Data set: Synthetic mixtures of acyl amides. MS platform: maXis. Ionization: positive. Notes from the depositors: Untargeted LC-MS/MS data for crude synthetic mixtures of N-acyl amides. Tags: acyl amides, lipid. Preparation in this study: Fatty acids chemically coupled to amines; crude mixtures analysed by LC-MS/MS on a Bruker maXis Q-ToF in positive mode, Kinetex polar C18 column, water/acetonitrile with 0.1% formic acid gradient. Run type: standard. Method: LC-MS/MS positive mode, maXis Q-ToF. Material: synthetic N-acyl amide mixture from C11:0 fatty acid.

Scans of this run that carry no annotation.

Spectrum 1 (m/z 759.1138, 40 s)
(624.034,3%)  (623.032,15%)  (622.028,100%)  (540.000,4%)  (138.093,18%)  (122.070,4%)  (121.065,37%)

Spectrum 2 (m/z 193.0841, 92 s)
(186.957,45%)  (181.085,42%)  (169.087,35%)  (159.970,40%)  (158.962,44%)  (158.004,100%)  (141.959,96%)  (132.005,27%)  (130.010,21%)  (106.992,25%)

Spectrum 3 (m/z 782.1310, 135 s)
(622.028,21%)  (161.108,15%)  (146.089,4%)  (145.084,12%)  (144.080,100%)

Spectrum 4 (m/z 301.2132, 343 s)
(186.187,77%)  (169.160,35%)  (133.062,100%)  (116.035,28%)  (109.102,12%)  (99.010,21%)  (95.086,21%)  (88.040,16%)  (87.055,36%)  (85.103,16%)

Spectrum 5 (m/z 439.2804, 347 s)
(324.219,11%)  (271.128,13%)  (254.101,21%)  (253.119,20%)  (235.108,23%)  (224.092,22%)  (209.129,15%)  (156.066,100%)  (138.055,22%)  (116.069,23%)

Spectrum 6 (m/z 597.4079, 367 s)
(595.345,5%)  (512.338,4%)  (511.334,10%)  (457.389,5%)  (311.200,27%)  (310.200,100%)  (309.202,6%)  (309.130,5%)  (209.076,5%)  (142.047,9%)

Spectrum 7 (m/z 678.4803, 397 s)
(678.481,100%)  (660.468,10%)  (510.328,14%)  (475.292,13%)  (474.306,7%)  (457.283,20%)  (307.141,13%)  (289.127,9%)  (284.225,8%)  (150.056,9%)

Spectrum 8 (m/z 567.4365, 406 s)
(285.226,18%)  (284.223,100%)  (238.217,6%)  (169.160,4%)  (117.074,5%)  (116.071,83%)

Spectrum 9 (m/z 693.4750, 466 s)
(693.476,100%)  (421.148,3%)  (420.145,6%)  (365.191,4%)  (278.173,4%)  (197.081,5%)  (195.101,3%)  (193.082,3%)  (137.057,5%)

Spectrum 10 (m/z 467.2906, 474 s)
(467.294,5%)  (299.136,6%)  (283.119,21%)  (282.114,100%)  (267.092,6%)  (254.118,18%)  (250.090,4%)  (237.111,4%)  (223.095,4%)  (209.077,5%)

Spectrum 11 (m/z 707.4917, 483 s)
(707.490,100%)  (329.160,2%)  (295.160,2%)  (293.136,3%)  (275.165,2%)  (237.111,2%)  (235.131,2%)  (195.110,2%)  (163.073,3%)  (123.042,2%)

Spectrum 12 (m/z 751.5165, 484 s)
(751.518,100%)  (283.121,3%)  (238.114,3%)  (177.090,4%)

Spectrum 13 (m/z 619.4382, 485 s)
(619.440,100%)  (558.014,3%)  (540.008,13%)  (477.991,2%)  (475.989,2%)  (455.996,2%)  (415.968,1%)  (413.971,1%)  (393.970,2%)  (113.060,1%)

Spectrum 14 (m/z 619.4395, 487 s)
(619.439,100%)  (558.018,2%)  (540.004,9%)  (477.987,3%)  (475.990,2%)  (455.985,1%)  (415.971,1%)  (413.976,1%)  (393.970,3%)  (333.950,1%)

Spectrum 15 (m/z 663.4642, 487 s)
(663.465,100%)  (661.356,1%)  (271.117,1%)  (255.120,1%)  (253.106,1%)  (137.058,1%)

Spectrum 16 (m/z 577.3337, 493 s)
(575.414,16%)  (409.183,16%)  (290.178,16%)  (289.167,15%)  (288.164,100%)  (241.031,25%)  (238.181,10%)  (178.000,10%)  (169.159,8%)  (122.028,17%)

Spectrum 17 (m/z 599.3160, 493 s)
(599.315,100%)  (433.164,10%)  (432.168,16%)  (431.165,49%)  (386.143,9%)  (344.134,28%)  (312.165,6%)  (310.144,16%)  (278.170,18%)  (263.015,9%)

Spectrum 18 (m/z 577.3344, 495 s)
(575.413,100%)  (409.185,8%)  (290.176,10%)  (289.166,10%)  (288.164,66%)  (241.034,16%)  (238.182,11%)  (177.998,7%)  (151.983,5%)  (122.027,8%)

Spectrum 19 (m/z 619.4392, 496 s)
(619.440,100%)  (558.018,16%)  (540.006,57%)  (477.986,14%)  (475.991,12%)  (455.991,7%)  (415.974,9%)  (413.981,7%)  (393.964,8%)  (289.945,8%)

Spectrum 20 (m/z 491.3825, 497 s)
(491.382,100%)  (324.234,5%)  (323.232,25%)  (306.208,2%)  (305.221,1%)  (279.214,3%)  (278.211,16%)  (277.226,21%)

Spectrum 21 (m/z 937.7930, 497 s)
(471.405,5%)  (470.404,31%)  (469.401,100%)  (451.390,11%)  (302.253,14%)  (301.249,79%)  (284.240,5%)  (283.239,24%)  (238.217,17%)  (115.087,7%)

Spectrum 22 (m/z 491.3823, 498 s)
(491.382,100%)  (489.367,1%)  (488.362,3%)  (324.235,4%)  (323.232,27%)  (306.207,2%)  (279.216,4%)  (278.211,18%)  (277.226,22%)  (138.052,1%)

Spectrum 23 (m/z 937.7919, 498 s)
(491.383,9%)  (470.402,28%)  (469.400,90%)  (451.388,12%)  (302.252,16%)  (301.249,100%)  (284.232,7%)  (283.239,35%)  (238.218,17%)  (115.087,11%)

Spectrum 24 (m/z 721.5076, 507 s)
(721.510,100%)  (719.454,5%)  (379.169,3%)  (209.083,4%)  (179.071,3%)  (123.042,3%)

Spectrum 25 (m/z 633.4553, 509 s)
(633.456,100%)  (631.338,1%)  (347.202,1%)  (329.154,1%)  (233.115,1%)  (191.068,1%)  (181.085,1%)  (137.058,1%)  (123.039,1%)

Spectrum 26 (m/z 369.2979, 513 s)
(369.299,100%)  (209.075,4%)  (181.084,6%)  (144.082,14%)  (123.040,3%)  (81.069,4%)

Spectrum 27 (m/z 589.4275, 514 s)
(589.430,100%)  (385.173,3%)  (329.161,3%)  (255.118,4%)  (251.128,3%)  (209.082,3%)  (137.057,3%)  (123.044,4%)  (113.063,3%)

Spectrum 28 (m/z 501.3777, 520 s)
(501.378,100%)  (369.194,3%)  (295.151,3%)  (235.131,4%)  (221.117,3%)  (193.082,3%)  (181.083,4%)  (123.042,6%)

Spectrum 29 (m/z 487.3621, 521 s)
(487.362,100%)  (237.111,4%)  (197.079,4%)  (151.076,3%)  (137.058,6%)  (123.078,3%)  (123.043,5%)

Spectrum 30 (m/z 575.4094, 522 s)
(575.413,100%)  (573.462,4%)  (573.398,14%)  (459.307,3%)  (288.159,3%)  (237.108,5%)  (235.130,4%)  (181.084,4%)  (123.044,11%)

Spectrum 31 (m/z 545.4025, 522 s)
(545.405,100%)  (543.313,4%)  (311.157,3%)  (267.117,6%)  (209.077,5%)  (125.062,3%)

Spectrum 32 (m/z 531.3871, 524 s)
(531.388,100%)  (529.368,6%)  (529.317,2%)  (473.331,2%)  (327.146,3%)  (285.122,2%)  (209.077,4%)  (197.077,3%)  (189.049,2%)  (123.042,4%)

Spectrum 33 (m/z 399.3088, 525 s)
(399.309,100%)  (223.094,7%)  (209.080,16%)  (137.062,7%)  (123.041,8%)  (111.043,6%)

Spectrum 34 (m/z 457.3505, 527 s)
(457.352,100%)  (455.223,3%)  (250.154,4%)  (235.097,4%)  (175.112,3%)  (137.058,5%)  (123.118,4%)  (99.044,3%)

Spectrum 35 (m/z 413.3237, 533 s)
(413.325,100%)  (411.201,8%)  (223.090,5%)  (209.078,21%)  (123.044,7%)  (99.044,5%)  (97.067,6%)

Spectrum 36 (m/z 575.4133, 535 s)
(575.412,100%)  (573.406,15%)  (517.386,3%)  (515.379,3%)  (329.148,4%)  (288.166,3%)  (195.099,3%)  (181.085,7%)  (139.069,3%)  (123.041,3%)

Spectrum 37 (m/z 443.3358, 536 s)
(443.335,100%)  (311.145,6%)  (257.194,6%)  (256.191,48%)  (210.186,13%)  (179.067,3%)  (169.158,4%)  (123.043,8%)  (106.050,17%)  (95.084,4%)

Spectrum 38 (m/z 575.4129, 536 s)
(575.414,100%)  (573.463,5%)  (573.402,13%)  (307.152,4%)  (293.137,4%)  (288.160,5%)  (263.137,5%)  (209.081,7%)  (195.098,4%)  (123.041,6%)

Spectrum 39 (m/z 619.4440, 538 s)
(619.436,100%)  (617.422,14%)  (558.017,25%)  (540.005,80%)  (477.990,28%)  (455.988,15%)  (415.970,9%)  (413.970,11%)  (393.973,14%)  (351.961,8%)

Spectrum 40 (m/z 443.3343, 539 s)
(443.335,100%)  (295.153,4%)  (255.119,3%)  (251.125,4%)  (209.078,3%)  (195.103,3%)  (193.081,2%)  (181.080,3%)  (137.060,3%)  (123.042,13%)

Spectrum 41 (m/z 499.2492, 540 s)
(311.141,30%)  (309.170,31%)  (253.112,30%)  (251.128,45%)  (197.078,51%)  (195.099,34%)  (193.084,44%)  (181.084,64%)  (137.058,32%)  (123.042,100%)

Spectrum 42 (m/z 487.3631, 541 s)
(487.361,100%)  (485.352,4%)  (289.143,2%)  (255.122,3%)  (209.080,3%)  (197.075,3%)  (195.103,2%)  (137.058,4%)  (123.043,4%)  (107.087,2%)

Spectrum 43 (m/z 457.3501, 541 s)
(457.351,100%)  (237.105,6%)  (197.083,5%)  (195.098,8%)  (181.082,5%)  (123.040,10%)

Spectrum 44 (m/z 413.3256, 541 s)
(413.325,100%)  (209.078,8%)  (197.082,5%)  (123.041,5%)

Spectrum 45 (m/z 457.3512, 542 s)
(457.351,100%)  (455.221,4%)  (295.149,3%)  (197.081,6%)  (195.097,5%)  (181.088,4%)  (165.054,4%)  (137.055,4%)  (123.041,10%)

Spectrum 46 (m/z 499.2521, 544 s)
(499.249,39%)  (497.272,60%)  (369.211,32%)  (253.106,32%)  (221.112,41%)  (193.084,52%)  (181.086,61%)  (179.067,35%)  (135.081,31%)  (123.044,100%)

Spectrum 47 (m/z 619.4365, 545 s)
(619.442,100%)  (617.418,7%)  (558.011,16%)  (540.007,65%)  (477.990,27%)  (475.989,7%)  (415.972,7%)  (413.977,5%)  (393.972,15%)  (277.142,6%)

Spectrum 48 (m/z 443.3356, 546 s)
(443.335,100%)  (441.317,7%)  (441.273,3%)  (253.143,3%)  (221.114,3%)  (197.079,3%)  (183.064,4%)  (139.112,3%)  (123.080,3%)  (123.041,5%)

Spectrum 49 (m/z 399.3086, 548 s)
(399.308,100%)  (397.293,11%)  (345.239,5%)  (309.167,4%)  (211.092,4%)  (209.082,7%)  (183.060,5%)  (123.041,11%)  (121.103,5%)  (109.102,5%)

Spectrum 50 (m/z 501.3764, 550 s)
(501.378,100%)  (499.367,4%)  (443.352,3%)  (311.149,4%)  (295.150,3%)  (197.077,4%)  (195.097,6%)  (181.086,6%)  (179.108,6%)  (137.066,3%)

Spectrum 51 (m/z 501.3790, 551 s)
(501.377,100%)  (499.365,9%)  (499.216,3%)  (369.188,5%)  (309.172,4%)  (255.123,4%)  (251.163,3%)  (251.132,5%)  (237.110,3%)  (181.085,5%)

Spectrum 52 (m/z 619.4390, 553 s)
(619.438,100%)  (617.473,8%)  (617.424,7%)  (558.019,20%)  (540.005,44%)  (477.992,19%)  (475.997,7%)  (455.984,12%)  (415.967,8%)  (393.973,9%)

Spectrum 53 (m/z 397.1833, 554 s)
(397.184,78%)  (395.164,42%)  (255.166,42%)  (237.112,62%)  (223.097,100%)  (209.079,94%)  (183.067,63%)  (125.062,52%)  (123.040,77%)

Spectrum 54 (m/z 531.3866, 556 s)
(531.387,100%)  (529.412,12%)  (529.298,3%)  (473.400,4%)  (295.151,2%)  (197.082,3%)  (195.102,5%)  (165.055,3%)  (137.057,5%)  (123.041,7%)

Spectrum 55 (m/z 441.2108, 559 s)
(439.232,34%)  (255.120,53%)  (237.109,34%)  (235.123,28%)  (209.081,46%)  (193.085,39%)  (183.065,34%)  (181.085,39%)  (123.042,100%)  (121.062,37%)

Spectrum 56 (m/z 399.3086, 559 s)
(399.309,100%)  (211.095,6%)  (209.079,13%)  (197.084,5%)  (181.086,6%)  (123.080,4%)  (123.044,10%)

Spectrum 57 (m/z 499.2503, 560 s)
(497.261,31%)  (497.219,34%)  (239.128,39%)  (237.112,45%)  (223.096,58%)  (197.080,45%)  (181.084,51%)  (165.053,43%)  (137.056,30%)  (123.042,100%)

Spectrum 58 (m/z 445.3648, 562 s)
(445.368,99%)  (443.335,100%)  (255.118,3%)  (179.071,3%)  (169.081,3%)  (123.041,3%)  (97.065,3%)

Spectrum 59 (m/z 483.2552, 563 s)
(481.275,100%)  (265.140,62%)  (235.132,80%)  (197.077,48%)  (193.081,42%)  (181.084,58%)  (163.071,50%)  (123.041,100%)  (121.064,55%)  (95.085,48%)

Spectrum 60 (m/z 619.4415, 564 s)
(619.439,100%)  (617.443,7%)  (558.010,11%)  (540.008,35%)  (477.988,16%)  (475.992,6%)  (455.990,8%)  (413.978,8%)  (393.972,6%)  (331.956,7%)

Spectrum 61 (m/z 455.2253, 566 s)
(455.227,37%)  (283.114,31%)  (267.122,52%)  (253.100,36%)  (237.112,37%)  (209.078,100%)  (195.098,33%)  (181.083,31%)  (123.042,64%)  (97.065,38%)

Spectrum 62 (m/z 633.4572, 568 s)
(633.455,100%)  (631.463,8%)  (327.146,7%)  (323.149,7%)  (255.122,9%)  (251.126,7%)  (237.109,10%)  (211.095,10%)  (137.058,13%)  (123.042,12%)

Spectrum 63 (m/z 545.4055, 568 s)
(545.404,100%)  (543.442,13%)  (543.384,5%)  (543.261,4%)  (267.117,4%)  (211.096,3%)  (209.080,4%)  (197.075,4%)  (179.069,4%)  (123.043,9%)

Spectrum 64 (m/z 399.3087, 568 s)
(399.309,100%)  (397.326,4%)  (209.079,8%)  (123.082,3%)  (123.043,12%)  (121.065,4%)  (101.058,4%)  (97.064,5%)

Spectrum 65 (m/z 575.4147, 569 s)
(575.414,100%)  (573.447,4%)  (573.417,4%)  (573.291,4%)  (489.396,3%)  (329.153,5%)  (295.152,4%)  (277.143,2%)  (137.059,3%)  (123.041,4%)

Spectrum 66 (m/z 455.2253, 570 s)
(453.247,34%)  (325.161,34%)  (267.121,58%)  (237.110,51%)  (209.080,60%)  (181.084,37%)  (137.061,36%)  (123.043,100%)  (121.066,38%)  (109.065,36%)

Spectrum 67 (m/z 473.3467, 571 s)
(473.346,100%)  (471.312,4%)  (281.137,4%)  (209.078,10%)  (197.078,4%)  (193.085,4%)  (181.123,4%)  (169.084,3%)  (123.042,6%)  (109.068,3%)

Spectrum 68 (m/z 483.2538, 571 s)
(483.253,81%)  (481.249,100%)  (235.131,99%)  (223.095,56%)  (209.079,64%)  (197.078,55%)  (181.083,62%)  (179.071,67%)  (137.058,77%)  (123.042,73%)

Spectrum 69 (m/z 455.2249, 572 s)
(455.228,62%)  (237.111,52%)  (209.077,97%)  (199.083,38%)  (197.081,50%)  (195.100,38%)  (177.089,57%)  (137.059,58%)  (123.043,100%)  (121.064,45%)

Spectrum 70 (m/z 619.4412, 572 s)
(619.439,100%)  (617.484,7%)  (558.015,14%)  (540.003,40%)  (477.993,22%)  (475.996,9%)  (455.994,12%)  (413.977,8%)  (393.974,9%)  (123.042,6%)

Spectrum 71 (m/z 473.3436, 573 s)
(473.346,100%)  (287.758,7%)  (265.111,4%)  (209.079,7%)  (193.082,6%)  (179.069,5%)  (137.058,7%)  (123.080,4%)  (123.044,8%)  (97.065,4%)

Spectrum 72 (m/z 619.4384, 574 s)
(619.439,100%)  (617.478,6%)  (558.020,15%)  (540.008,35%)  (477.989,11%)  (475.997,6%)  (393.974,8%)  (351.961,5%)  (329.154,5%)  (209.079,5%)

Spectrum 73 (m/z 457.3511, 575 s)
(457.351,100%)  (455.334,5%)  (267.122,5%)  (197.080,6%)  (195.101,4%)  (193.088,5%)  (181.084,6%)  (139.076,5%)  (137.062,5%)  (123.042,5%)

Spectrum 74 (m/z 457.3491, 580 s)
(457.350,100%)  (267.123,4%)  (265.112,3%)  (255.120,4%)  (237.115,3%)  (223.094,3%)  (209.079,3%)  (183.058,3%)  (137.058,6%)  (123.041,6%)

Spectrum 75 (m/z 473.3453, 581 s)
(473.347,100%)  (471.318,4%)  (361.195,7%)  (305.133,7%)  (211.096,4%)  (209.085,4%)  (197.079,6%)  (139.078,4%)  (137.058,4%)  (123.042,8%)

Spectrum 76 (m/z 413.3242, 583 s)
(413.324,100%)  (251.093,5%)  (223.097,6%)  (221.114,4%)  (209.078,7%)  (193.081,4%)  (179.103,4%)  (165.088,4%)  (123.042,7%)  (121.064,4%)

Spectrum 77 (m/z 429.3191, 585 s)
(429.319,100%)  (427.301,4%)  (427.238,6%)  (255.122,3%)  (237.112,6%)  (221.116,4%)  (197.078,4%)  (165.086,3%)  (151.079,3%)  (123.042,11%)

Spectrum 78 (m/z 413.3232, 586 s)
(413.324,100%)  (411.299,4%)  (411.190,4%)  (221.112,3%)  (209.079,13%)  (183.064,4%)  (181.086,5%)  (137.059,3%)  (123.037,3%)  (121.063,5%)

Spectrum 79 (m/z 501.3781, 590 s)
(501.376,100%)  (499.359,2%)  (267.121,3%)  (253.104,3%)  (237.112,3%)  (209.079,3%)  (193.085,4%)  (181.087,4%)  (179.068,4%)  (123.041,6%)

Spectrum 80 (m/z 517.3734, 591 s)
(517.373,100%)  (515.446,17%)  (515.357,6%)  (311.149,2%)  (267.121,2%)  (255.121,4%)  (249.115,3%)  (183.063,3%)  (181.083,5%)  (123.040,5%)

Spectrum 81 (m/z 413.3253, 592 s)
(413.325,100%)  (223.095,4%)  (209.076,4%)  (195.098,6%)  (183.063,6%)  (151.151,4%)  (139.076,4%)  (137.057,5%)  (125.021,4%)  (123.044,10%)

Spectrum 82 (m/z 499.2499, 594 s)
(255.117,32%)  (253.108,36%)  (237.110,38%)  (235.134,29%)  (195.102,32%)  (193.085,36%)  (181.085,55%)  (177.091,34%)  (164.079,38%)  (123.041,100%)

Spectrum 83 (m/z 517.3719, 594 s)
(517.372,100%)  (515.441,17%)  (515.359,5%)  (251.123,4%)  (237.108,3%)  (209.079,3%)  (197.077,3%)  (181.085,3%)  (137.059,5%)  (123.042,8%)

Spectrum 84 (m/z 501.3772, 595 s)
(501.377,100%)  (499.366,3%)  (309.165,3%)  (255.120,3%)  (237.109,4%)  (209.079,3%)  (197.074,3%)  (195.098,3%)  (181.082,4%)  (123.043,10%)

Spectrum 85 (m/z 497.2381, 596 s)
(494.569,72%)  (381.187,47%)  (253.139,44%)  (251.125,53%)  (237.111,42%)  (223.098,100%)  (209.076,58%)  (181.083,85%)  (179.070,47%)  (123.041,81%)

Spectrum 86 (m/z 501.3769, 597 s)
(501.377,100%)  (305.151,2%)  (255.122,3%)  (223.095,2%)  (211.095,3%)  (183.066,4%)  (181.080,3%)  (179.066,2%)  (137.056,3%)  (123.043,6%)

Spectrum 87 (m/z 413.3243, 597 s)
(413.325,100%)  (411.233,4%)  (253.111,4%)  (223.092,4%)  (209.080,9%)  (181.085,5%)  (137.058,3%)  (123.115,4%)  (123.040,7%)  (109.102,3%)

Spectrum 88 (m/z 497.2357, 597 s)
(497.235,40%)  (495.262,35%)  (494.565,41%)  (251.128,47%)  (221.115,39%)  (209.076,38%)  (195.100,45%)  (181.083,78%)  (179.068,100%)  (123.043,68%)

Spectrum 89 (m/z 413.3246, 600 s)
(413.324,100%)  (411.201,5%)  (283.116,6%)  (251.090,5%)  (225.072,4%)  (223.096,4%)  (209.082,15%)  (207.102,3%)  (183.063,4%)  (123.041,4%)

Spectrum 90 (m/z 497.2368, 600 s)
(495.573,52%)  (495.250,45%)  (494.568,86%)  (251.126,47%)  (237.114,71%)  (209.078,67%)  (193.085,67%)  (181.082,41%)  (137.058,45%)  (123.043,100%)

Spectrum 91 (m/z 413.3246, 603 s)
(413.325,100%)  (411.227,4%)  (411.194,6%)  (255.127,4%)  (251.091,4%)  (223.095,7%)  (209.081,6%)  (183.062,3%)  (123.040,4%)  (113.059,3%)

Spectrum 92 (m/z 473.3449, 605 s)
(473.344,100%)  (305.155,2%)  (255.123,2%)  (251.088,2%)  (237.123,2%)  (209.077,2%)  (197.078,4%)  (137.060,2%)  (125.021,2%)  (123.043,4%)

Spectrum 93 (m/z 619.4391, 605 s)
(619.438,100%)  (617.476,5%)  (558.014,6%)  (540.006,14%)  (477.990,4%)  (475.993,5%)  (393.971,6%)  (209.076,4%)  (193.085,4%)  (137.058,4%)

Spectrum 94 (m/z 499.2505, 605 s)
(497.382,78%)  (295.150,26%)  (293.134,31%)  (255.121,36%)  (237.110,27%)  (221.117,30%)  (209.082,37%)  (197.077,37%)  (181.083,100%)  (123.043,65%)

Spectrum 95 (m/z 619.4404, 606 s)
(619.439,100%)  (617.475,4%)  (617.426,4%)  (540.004,14%)  (477.986,4%)  (475.994,4%)  (455.985,3%)  (237.111,4%)  (137.057,3%)  (123.040,5%)

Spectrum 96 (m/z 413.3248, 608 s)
(413.324,100%)  (295.152,4%)  (223.096,5%)  (209.081,7%)  (195.103,3%)  (193.085,3%)  (183.065,4%)  (181.083,5%)  (179.072,3%)  (123.043,13%)

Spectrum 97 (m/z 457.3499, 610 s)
(457.351,100%)  (255.122,5%)  (211.094,5%)  (209.079,4%)  (207.101,5%)  (195.101,3%)  (193.085,4%)  (181.084,5%)  (137.058,4%)  (123.043,7%)

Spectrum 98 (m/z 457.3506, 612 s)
(457.350,100%)  (455.331,4%)  (454.361,4%)  (255.122,4%)  (237.111,4%)  (209.079,8%)  (195.101,5%)  (137.058,6%)  (123.043,8%)  (121.063,5%)

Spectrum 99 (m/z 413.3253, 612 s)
(413.325,100%)  (411.226,6%)  (267.124,6%)  (255.128,4%)  (251.089,4%)  (223.093,8%)  (209.078,4%)  (181.084,3%)  (137.057,6%)  (123.043,11%)

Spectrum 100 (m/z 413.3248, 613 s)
(413.325,100%)  (267.122,3%)  (251.102,4%)  (223.096,6%)  (209.080,9%)  (205.084,4%)  (179.105,3%)  (123.041,5%)  (121.065,4%)  (95.088,4%)

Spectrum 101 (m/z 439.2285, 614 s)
(439.229,80%)  (437.215,91%)  (251.125,80%)  (237.114,90%)  (209.079,100%)  (179.067,60%)  (177.088,62%)  (165.052,77%)  (123.042,91%)  (121.063,91%)

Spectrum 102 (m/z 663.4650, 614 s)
(663.464,100%)  (661.355,3%)  (473.406,2%)  (251.122,3%)  (237.107,3%)  (197.082,3%)  (195.098,2%)  (183.061,3%)  (165.085,4%)  (123.043,6%)

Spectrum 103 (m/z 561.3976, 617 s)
(561.398,100%)  (559.469,18%)  (559.375,6%)  (559.333,2%)  (559.262,3%)  (195.104,3%)  (193.086,3%)  (181.086,2%)  (137.061,5%)  (123.041,4%)

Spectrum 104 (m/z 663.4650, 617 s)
(663.466,100%)  (661.504,4%)  (661.449,6%)  (661.381,5%)  (660.513,5%)  (601.515,4%)  (235.133,3%)  (181.083,5%)  (137.058,4%)  (123.041,6%)

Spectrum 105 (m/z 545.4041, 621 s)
(545.402,100%)  (543.477,3%)  (543.438,4%)  (267.123,2%)  (251.091,2%)  (237.112,2%)  (209.079,3%)  (197.081,2%)  (181.087,3%)  (123.042,3%)

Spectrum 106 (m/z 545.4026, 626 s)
(545.402,100%)  (543.471,2%)  (543.396,2%)  (255.116,2%)  (223.092,2%)  (209.080,3%)  (197.081,2%)  (139.075,2%)  (137.059,3%)  (123.043,5%)

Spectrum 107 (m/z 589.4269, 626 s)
(589.430,100%)  (587.503,20%)  (587.354,4%)  (529.459,6%)  (329.159,4%)  (255.120,4%)  (253.107,3%)  (197.078,3%)  (181.087,3%)  (123.041,3%)

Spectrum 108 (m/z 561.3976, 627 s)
(561.398,100%)  (559.497,10%)  (559.386,6%)  (559.322,3%)  (558.490,11%)  (223.095,4%)  (219.134,4%)  (195.099,3%)  (181.085,4%)  (123.042,4%)

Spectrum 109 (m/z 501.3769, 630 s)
(501.376,100%)  (499.364,3%)  (499.252,3%)  (237.108,3%)  (223.093,2%)  (197.079,2%)  (195.095,3%)  (181.084,4%)  (137.058,3%)  (123.041,3%)

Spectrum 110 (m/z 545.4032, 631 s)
(545.403,100%)  (543.417,5%)  (543.373,3%)  (543.234,2%)  (487.382,2%)  (209.081,4%)  (197.082,3%)  (181.084,3%)  (137.057,3%)  (123.043,5%)

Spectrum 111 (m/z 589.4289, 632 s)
(589.429,100%)  (587.492,11%)  (587.431,6%)  (587.308,3%)  (586.482,3%)  (211.092,3%)  (209.079,3%)  (197.079,3%)  (193.084,3%)  (123.042,9%)

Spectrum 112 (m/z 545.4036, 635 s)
(545.403,100%)  (543.468,2%)  (543.400,3%)  (223.094,2%)  (209.079,3%)  (197.079,3%)  (195.099,2%)  (181.082,5%)  (137.058,3%)  (123.042,4%)

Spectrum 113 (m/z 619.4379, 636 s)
(619.437,100%)  (617.410,3%)  (617.307,2%)  (540.005,7%)  (477.985,3%)  (311.150,3%)  (221.114,2%)  (209.079,3%)  (197.078,2%)  (123.044,2%)

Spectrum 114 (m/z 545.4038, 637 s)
(545.402,100%)  (543.473,3%)  (543.436,3%)  (543.378,2%)  (237.112,2%)  (209.074,3%)  (197.078,2%)  (193.084,3%)  (181.082,3%)  (123.043,2%)

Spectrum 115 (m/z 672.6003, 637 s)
(672.601,100%)  (670.554,2%)  (329.158,2%)  (295.151,3%)  (237.110,3%)  (197.079,2%)  (195.101,3%)  (181.086,3%)  (137.058,3%)  (123.042,4%)

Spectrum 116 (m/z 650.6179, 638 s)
(650.616,21%)  (483.472,31%)  (482.468,79%)  (465.456,34%)  (464.458,81%)  (298.297,16%)  (297.290,87%)  (227.220,12%)  (226.217,100%)  (123.043,10%)

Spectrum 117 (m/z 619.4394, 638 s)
(619.439,100%)  (617.521,2%)  (617.479,2%)  (617.425,2%)  (617.385,2%)  (540.009,5%)  (329.162,2%)  (195.098,2%)  (137.056,3%)  (123.041,4%)

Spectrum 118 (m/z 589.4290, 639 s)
(589.428,100%)  (587.499,12%)  (587.413,5%)  (531.359,3%)  (341.157,3%)  (329.159,4%)  (283.115,2%)  (223.095,2%)  (193.085,2%)  (123.040,6%)
